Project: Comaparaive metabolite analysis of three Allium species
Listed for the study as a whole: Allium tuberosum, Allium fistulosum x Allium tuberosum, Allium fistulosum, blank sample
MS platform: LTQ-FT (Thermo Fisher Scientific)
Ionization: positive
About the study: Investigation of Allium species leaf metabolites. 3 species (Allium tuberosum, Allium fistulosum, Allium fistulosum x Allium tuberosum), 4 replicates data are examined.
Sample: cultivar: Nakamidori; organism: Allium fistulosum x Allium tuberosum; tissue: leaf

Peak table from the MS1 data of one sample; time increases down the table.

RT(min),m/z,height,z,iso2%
45.94,778.554,1.8e4,-,-
45.94,1433.354,1.8e4,-,-
45.94,1132.708,1.7e4,-,-
45.97,938.574,6.4e4,-,-
45.97,1008.654,2.7e4,-,-
45.97,613.516,2.2e4,-,-
45.97,775.466,2.1e4,-,-
45.97,784.549,1.9e4,-,-
45.97,776.575,1.8e4,-,-
45.97,938.645,1.6e4,-,-
45.97,377.046,1.6e4,-,-
46.00,965.057,8.0e4,1,-
46.00,463.126,7.5e4,-,-
46.00,785.582,6.4e4,-,-
46.00,666.437,4.6e4,-,-
46.00,1103.712,3.7e4,-,-
46.00,390.108,3.0e4,-,-
46.00,335.259,2.4e4,-,-
46.00,315.094,2.3e4,-,-
46.00,779.545,2.0e4,-,-
46.00,517.773,1.9e4,-,-
46.02,495.760,3.2e4,-,-
46.02,616.495,2.1e4,-,-
46.02,938.534,1.8e4,-,-
46.02,595.464,1.7e4,-,-
46.02,1119.697,1.6e4,-,-
46.05,956.568,6.0e4,2,-
46.05,552.431,3.5e4,-,-
46.05,1261.706,3.4e4,-,-
46.05,1120.739,3.2e4,-,-
46.05,939.577,2.3e4,-,-
46.05,488.264,1.7e4,-,-
46.08,965.558,6.5e4,2,-
46.08,1278.717,3.1e4,2,-
46.08,964.057,2.9e4,-,-
46.08,759.550,1.4e4,-,-
46.11,488.775,5.3e4,-,-
46.11,758.557,3.2e4,-,-
46.11,1118.693,2.7e4,-,-
46.11,537.160,2.4e4,-,-
